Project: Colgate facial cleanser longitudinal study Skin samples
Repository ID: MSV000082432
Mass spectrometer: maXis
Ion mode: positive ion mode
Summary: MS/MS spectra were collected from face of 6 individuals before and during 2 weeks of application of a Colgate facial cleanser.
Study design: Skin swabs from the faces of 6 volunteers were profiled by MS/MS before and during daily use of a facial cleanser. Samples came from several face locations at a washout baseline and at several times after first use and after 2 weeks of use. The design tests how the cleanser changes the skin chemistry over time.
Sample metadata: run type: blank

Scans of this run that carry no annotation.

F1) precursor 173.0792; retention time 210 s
173.077 (100), 167.020 (12), 159.008 (5), 150.007 (8), 149.972 (7), 144.102 (7), 127.105 (6), 124.034 (7)

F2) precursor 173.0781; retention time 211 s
173.080 (100), 131.031 (8), 115.082 (3), 109.103 (16)

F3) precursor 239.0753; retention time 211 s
233.068 (9), 220.178 (10), 204.177 (6), 197.078 (11), 195.143 (12), 183.101 (8), 181.118 (9), 177.161 (11), 177.076 (10), 165.097 (8), 137.095 (9), 135.079 (19), 133.090 (8), 131.030 (100), 130.150 (2), 129.990 (8), 119.083 (9), 115.010 (13)

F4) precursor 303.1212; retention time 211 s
291.120 (3), 288.160 (8), 283.149 (7), 270.211 (6), 269.172 (7), 267.151 (12), 262.185 (5), 259.173 (10), 249.193 (6), 227.106 (7), 225.142 (9), 217.156 (5), 215.072 (10), 211.166 (12), 205.130 (6), 193.120 (7), 192.177 (10), 191.107 (7), 181.129 (7), 175.068 (8), 144.135 (7), 137.061 (100), 131.040 (12), 123.081 (13), 100.075 (9), 97.062 (11), 96.057 (16)

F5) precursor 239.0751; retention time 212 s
237.216 (10), 223.174 (7), 221.143 (10), 217.018 (6), 197.121 (11), 195.128 (5), 191.111 (11), 191.030 (14), 181.084 (10), 175.152 (9), 173.120 (6), 167.010 (4), 162.097 (7), 156.101 (12), 151.095 (10), 149.040 (14), 141.089 (11), 132.030 (9), 131.033 (100), 122.053 (7), 109.101 (10), 101.994 (9), 95.088 (17)

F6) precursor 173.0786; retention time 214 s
173.081 (100), 156.106 (17), 156.001 (11), 155.107 (33), 128.159 (3), 127.115 (15), 113.093 (15), 113.065 (12)

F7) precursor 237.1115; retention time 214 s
235.093 (5), 231.090 (16), 221.128 (21), 219.207 (22), 209.067 (10), 201.116 (24), 192.138 (33), 191.025 (17), 185.041 (19), 181.086 (26), 181.040 (21), 178.164 (21), 170.059 (24), 165.071 (31), 149.043 (30), 131.031 (100), 128.069 (20), 121.103 (32), 119.089 (27), 117.055 (46)

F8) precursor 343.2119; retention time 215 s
343.214 (40), 327.208 (51), 325.208 (28), 309.179 (51), 309.116 (28), 291.190 (66), 289.192 (29), 271.092 (25), 263.164 (25), 243.177 (27), 239.118 (28), 233.144 (28), 227.130 (54), 209.115 (24), 208.068 (31), 199.056 (28), 181.051 (100), 166.127 (28), 165.087 (25), 163.074 (69), 159.003 (25), 145.048 (28), 129.091 (25), 129.054 (28), 123.070 (26), 121.067 (37), 115.034 (28), 99.048 (32)

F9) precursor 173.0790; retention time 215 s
173.078 (100), 157.086 (7), 155.109 (8), 151.034 (5), 150.998 (3), 137.096 (7), 131.036 (7), 113.100 (18), 97.993 (6), 95.089 (5), 93.069 (7)

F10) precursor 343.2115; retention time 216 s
341.232 (18), 323.149 (18), 309.273 (25), 291.193 (100), 289.153 (17), 279.174 (18), 267.206 (25), 245.104 (21), 244.141 (21), 233.150 (35), 233.118 (26), 209.109 (23), 205.125 (33), 203.097 (24), 196.131 (29), 191.101 (24), 185.078 (19), 181.115 (20), 181.092 (26), 181.048 (75), 177.123 (19), 177.088 (26), 163.076 (32), 162.052 (20), 149.090 (31), 147.115 (21), 105.074 (27), 105.033 (43)

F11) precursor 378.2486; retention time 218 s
363.233 (16), 363.180 (18), 361.237 (27), 345.204 (16), 344.204 (32), 343.205 (100), 337.124 (18), 336.088 (44), 320.175 (18), 309.165 (21), 277.169 (21), 273.186 (20), 265.176 (17), 263.109 (20), 252.095 (21), 251.172 (17), 249.149 (18), 217.107 (25), 203.116 (19), 195.130 (16), 191.135 (22), 189.105 (16), 181.078 (19), 180.076 (19), 157.078 (17), 95.077 (24), 83.049 (22), 75.046 (29)

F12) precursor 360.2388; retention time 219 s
357.090 (17), 345.220 (19), 342.208 (16), 341.221 (16), 327.224 (21), 323.173 (32), 305.199 (20), 297.180 (15), 289.226 (19), 288.158 (19), 253.126 (16), 245.152 (19), 240.119 (19), 229.131 (15), 227.172 (30), 215.180 (19), 213.097 (15), 210.131 (17), 209.135 (17), 193.088 (16), 183.105 (24), 175.114 (18), 171.106 (33), 167.111 (20), 163.079 (100), 161.060 (15), 143.105 (20), 121.066 (15)

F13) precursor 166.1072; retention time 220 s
162.016 (64), 151.039 (16), 149.080 (96), 143.996 (69), 123.080 (69), 121.100 (66), 107.047 (74), 105.036 (100), 103.074 (73), 95.050 (76)

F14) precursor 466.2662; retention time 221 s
450.241 (57), 448.275 (58), 433.256 (64), 431.150 (58), 391.148 (60), 389.178 (74), 369.194 (68), 343.229 (77), 327.177 (68), 305.169 (55), 295.124 (57), 289.181 (62), 271.173 (62), 267.175 (66), 241.147 (65), 227.132 (55), 224.155 (80), 217.125 (53), 208.043 (53), 208.005 (73), 190.131 (65), 187.080 (87), 175.158 (88), 167.058 (62), 148.128 (62), 147.062 (86), 133.055 (88), 107.094 (100)

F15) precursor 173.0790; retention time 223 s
173.080 (100), 168.998 (10), 155.103 (24), 136.119 (10), 135.008 (11), 132.032 (10), 131.036 (9), 120.089 (10), 119.082 (7), 113.985 (9), 103.075 (7), 95.081 (10)

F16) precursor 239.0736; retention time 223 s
228.061 (4), 223.128 (6), 221.082 (5), 217.064 (6), 207.140 (8), 191.087 (5), 179.109 (7), 178.117 (5), 173.058 (3), 151.097 (4), 140.079 (5), 139.039 (13), 132.013 (8), 131.031 (100), 123.083 (9), 120.079 (6), 96.992 (10)

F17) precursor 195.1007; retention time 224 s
195.098 (100), 179.093 (17), 177.119 (24), 177.072 (18), 171.961 (18), 165.060 (19), 159.106 (21), 139.079 (19), 133.084 (21), 127.995 (8), 125.137 (27), 97.102 (36)

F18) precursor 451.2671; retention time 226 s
451.266 (100), 449.253 (20), 448.250 (8), 433.276 (9), 433.197 (8), 432.245 (12), 431.218 (7), 416.159 (8), 414.306 (7), 394.238 (7), 361.108 (7), 357.153 (8), 342.949 (9), 335.170 (9), 307.161 (9), 287.087 (7), 275.177 (7), 274.146 (8), 265.154 (11), 255.098 (8), 251.127 (8), 233.160 (7), 219.144 (8), 209.123 (8), 207.135 (11), 203.133 (8), 201.089 (8), 113.063 (7)

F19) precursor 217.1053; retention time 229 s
217.101 (100), 202.059 (5), 199.134 (5), 193.987 (6), 173.080 (12), 167.023 (10), 165.095 (9), 141.091 (13), 139.113 (13)

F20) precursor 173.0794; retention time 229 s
173.079 (100), 132.002 (21), 131.033 (15), 120.060 (13), 116.055 (8), 108.050 (13), 96.092 (16)

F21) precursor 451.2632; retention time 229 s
451.270 (100), 449.247 (24), 449.202 (6), 417.246 (5), 417.125 (6), 415.251 (7), 409.112 (7), 375.214 (8), 369.169 (6), 367.107 (5), 362.109 (9), 343.171 (7), 320.092 (6), 300.092 (5), 295.140 (6), 251.120 (5), 240.089 (6), 229.101 (6), 227.106 (6), 219.139 (5), 219.108 (6), 207.057 (5), 199.117 (6), 167.071 (6), 165.161 (6), 142.094 (10), 137.056 (6), 131.048 (5)

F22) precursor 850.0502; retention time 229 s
850.055 (54), 847.277 (7), 809.006 (13), 808.009 (100), 806.999 (6), 684.257 (6), 675.976 (10), 658.953 (7), 632.281 (7), 563.969 (7), 543.954 (11), 525.227 (6), 525.109 (6), 491.984 (7), 473.975 (7), 471.271 (8), 465.131 (8), 447.200 (6), 373.127 (6), 359.952 (9), 353.122 (6), 350.979 (8), 324.170 (6), 250.913 (10), 228.916 (6), 209.077 (7), 189.170 (8), 153.072 (6)

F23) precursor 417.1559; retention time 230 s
415.248 (17), 415.166 (26), 399.201 (30), 385.121 (17), 383.204 (27), 381.239 (20), 348.239 (15), 346.241 (12), 339.182 (12), 339.093 (11), 285.140 (11), 263.091 (18), 247.067 (11), 218.053 (11), 209.077 (12), 205.085 (27), 195.097 (14), 193.093 (15), 191.104 (17), 191.067 (100), 183.097 (13), 181.049 (50), 173.056 (18), 167.069 (12), 159.098 (11), 151.080 (23), 111.039 (14), 99.040 (12)

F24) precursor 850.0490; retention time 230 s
850.051 (43), 809.009 (13), 808.001 (100), 675.998 (5), 583.979 (9), 543.949 (5), 503.258 (5), 485.006 (5), 434.950 (6), 425.159 (4), 387.139 (6), 357.950 (5), 343.121 (6), 339.939 (7), 319.934 (12), 313.104 (5), 303.162 (6), 299.944 (6), 297.961 (5), 286.083 (5), 283.095 (5), 271.096 (5), 267.006 (5), 258.966 (6), 224.113 (4), 207.060 (8), 197.084 (5), 181.043 (5)

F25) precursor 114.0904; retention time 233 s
114.092 (100), 104.011 (16)

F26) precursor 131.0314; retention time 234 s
131.034 (100), 114.950 (9), 99.012 (6), 89.058 (7)

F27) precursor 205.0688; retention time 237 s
205.069 (92), 184.095 (10), 176.029 (9), 175.020 (73), 173.009 (10), 169.081 (6), 169.051 (10), 165.046 (5), 163.101 (7), 157.049 (6), 140.038 (6), 125.094 (4), 101.099 (3), 100.011 (6), 99.006 (100), 81.069 (5), 81.031 (14)

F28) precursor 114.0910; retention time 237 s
114.090 (100), 113.962 (17)

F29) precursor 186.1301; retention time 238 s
186.126 (63), 181.123 (52), 172.032 (20), 171.106 (18), 169.110 (27), 168.074 (9), 167.104 (14), 167.090 (20), 166.013 (26), 163.115 (100), 163.003 (19), 142.047 (23), 110.971 (10), 107.079 (33), 100.059 (15), 99.062 (19), 95.084 (33), 93.036 (15)

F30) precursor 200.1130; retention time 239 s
183.095 (6), 183.064 (15), 179.098 (12), 165.091 (10), 163.141 (9), 155.106 (17), 152.108 (11), 139.109 (8), 135.047 (7), 109.095 (7), 97.059 (9), 92.048 (13), 91.039 (100)

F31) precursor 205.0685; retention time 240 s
205.070 (65), 189.156 (6), 189.115 (6), 188.137 (4), 176.020 (4), 175.024 (37), 170.103 (6), 168.101 (3), 147.117 (5), 135.113 (3), 127.076 (4), 124.084 (4), 114.054 (5), 103.037 (4), 101.061 (5), 100.007 (4), 99.005 (100), 81.030 (12), 75.048 (5)

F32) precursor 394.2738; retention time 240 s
392.219 (100), 375.232 (37), 359.247 (57), 357.232 (37), 349.146 (63), 320.150 (37), 315.236 (54), 301.213 (36), 299.087 (41), 291.215 (41), 281.172 (39), 277.184 (38), 261.140 (47), 249.190 (48), 247.136 (45), 222.056 (43), 212.137 (45), 205.073 (41), 203.138 (49), 201.121 (45), 189.127 (36), 161.132 (41), 149.094 (48), 149.028 (57), 143.114 (36), 141.088 (50), 133.099 (47), 128.075 (60)

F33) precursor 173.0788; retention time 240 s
173.078 (100), 167.021 (14), 157.115 (10), 137.123 (7), 131.030 (4), 127.084 (17), 99.038 (8)

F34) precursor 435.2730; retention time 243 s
435.273 (100), 433.257 (11), 433.228 (17), 417.260 (11), 401.208 (12), 400.247 (6), 347.239 (7), 319.174 (7), 298.120 (5), 278.175 (5), 273.213 (6), 268.166 (6), 264.041 (5), 246.139 (7), 245.135 (20), 231.153 (5), 231.120 (23), 213.118 (16), 207.103 (5), 181.088 (5), 176.109 (5), 175.092 (6), 171.112 (6), 167.069 (6), 129.089 (6), 125.058 (8), 113.056 (5), 99.040 (6)

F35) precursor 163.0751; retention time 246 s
163.073 (100), 143.014 (5), 133.061 (3), 132.046 (4), 123.041 (3), 122.054 (12), 105.032 (14), 91.055 (5)

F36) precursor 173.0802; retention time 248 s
155.108 (100), 155.084 (49), 147.983 (58), 134.995 (62), 132.001 (82), 131.080 (73), 131.034 (71), 113.096 (22)

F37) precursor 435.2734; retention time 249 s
435.269 (100), 433.269 (12), 433.229 (7), 418.213 (5), 417.258 (5), 416.257 (5), 415.240 (7), 401.217 (12), 383.270 (5), 379.249 (6), 356.125 (5), 319.154 (7), 306.178 (5), 283.150 (6), 275.166 (5), 247.127 (5), 235.111 (6), 226.120 (5), 224.174 (6), 221.103 (5), 196.072 (6), 193.090 (5), 175.076 (5), 166.095 (5), 165.053 (5), 152.080 (5), 113.067 (6), 107.088 (8)

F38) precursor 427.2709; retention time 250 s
425.253 (73), 409.218 (57), 395.277 (100), 393.187 (61), 390.253 (54), 295.168 (62), 284.064 (54), 239.140 (61), 230.137 (49), 227.148 (56), 219.132 (50), 213.147 (67), 211.131 (59), 208.010 (53), 199.094 (97), 197.136 (56), 195.117 (48), 192.977 (54), 191.142 (58), 183.067 (46), 177.052 (73), 174.968 (86), 166.004 (59), 159.122 (66), 157.096 (56), 99.041 (58), 97.039 (65), 93.070 (73)

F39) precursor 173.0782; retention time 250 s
173.080 (100), 145.061 (8), 131.078 (7), 131.033 (32), 109.101 (20), 95.082 (12)

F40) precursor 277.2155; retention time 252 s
261.240 (29), 259.223 (20), 249.217 (28), 247.093 (53), 243.090 (24), 242.182 (32), 241.147 (34), 233.133 (96), 225.160 (43), 222.044 (27), 215.097 (30), 207.065 (30), 205.078 (30), 204.090 (70), 203.088 (33), 202.167 (30), 192.090 (27), 173.138 (26), 173.041 (100), 153.069 (36), 149.135 (70), 149.081 (33), 137.131 (22), 117.080 (14), 105.067 (55), 99.078 (25), 95.086 (40), 87.038 (35)

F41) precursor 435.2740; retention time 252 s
435.271 (100), 433.249 (15), 417.264 (9), 417.212 (4), 416.234 (5), 387.144 (3), 379.208 (3), 372.227 (5), 347.224 (4), 321.258 (4), 319.197 (6), 294.178 (4), 291.179 (3), 243.125 (3), 237.126 (5), 221.167 (5), 209.079 (3), 208.060 (3), 207.061 (3), 195.060 (6), 193.077 (5), 183.120 (3), 181.046 (4), 176.005 (4), 175.158 (5), 165.083 (4), 125.099 (3), 93.079 (3)

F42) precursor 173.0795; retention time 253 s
173.078 (100), 169.017 (17), 155.106 (24), 133.021 (4), 109.098 (12)

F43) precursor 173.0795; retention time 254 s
173.080 (100), 155.111 (10), 151.020 (14), 144.953 (9), 131.030 (7), 112.948 (10), 110.098 (9)

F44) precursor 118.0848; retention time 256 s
118.087 (100), 113.986 (12)

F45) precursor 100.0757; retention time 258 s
100.075 (100), 83.083 (4)

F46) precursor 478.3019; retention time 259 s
478.297 (100), 476.289 (30), 460.216 (27), 459.256 (38), 444.263 (62), 443.258 (76), 425.291 (34), 423.240 (37), 421.179 (27), 360.228 (33), 301.165 (35), 293.181 (37), 265.117 (31), 250.165 (31), 245.140 (32), 217.121 (30), 211.134 (31), 207.173 (26), 181.053 (27), 179.040 (28), 173.062 (28), 167.105 (33), 167.074 (42), 166.129 (48), 139.037 (41), 105.066 (36), 99.043 (73), 75.042 (42)

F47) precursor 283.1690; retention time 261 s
283.166 (66), 281.201 (10), 267.177 (14), 265.165 (8), 263.161 (6), 249.178 (6), 243.242 (7), 239.129 (6), 238.224 (8), 237.223 (11), 205.199 (7), 201.158 (6), 190.130 (10), 189.131 (33), 187.146 (9), 183.139 (13), 183.103 (6), 181.129 (12), 179.030 (5), 176.146 (7), 149.130 (7), 149.095 (5), 147.118 (12), 137.099 (7), 133.068 (12), 129.095 (13), 107.048 (100), 101.025 (9)

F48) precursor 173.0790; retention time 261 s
173.079 (100), 131.027 (13), 109.093 (11), 99.005 (12)

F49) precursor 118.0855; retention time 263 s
118.087 (100), 76.475 (6)

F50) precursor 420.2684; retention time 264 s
403.202 (32), 401.266 (92), 385.225 (100), 384.192 (46), 383.244 (38), 365.194 (28), 337.210 (31), 333.168 (38), 278.187 (30), 277.179 (34), 266.116 (34), 260.153 (28), 245.150 (42), 236.149 (29), 235.130 (29), 231.127 (32), 229.145 (46), 228.175 (38), 227.126 (50), 209.165 (31), 196.144 (73), 195.134 (58), 171.097 (36), 167.073 (33), 159.109 (37), 157.085 (32), 123.050 (51), 95.086 (64)

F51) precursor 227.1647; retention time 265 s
211.122 (70), 209.132 (58), 187.170 (100), 177.128 (86), 163.109 (65), 153.090 (58), 141.122 (59), 119.046 (68), 97.066 (88), 75.045 (85)
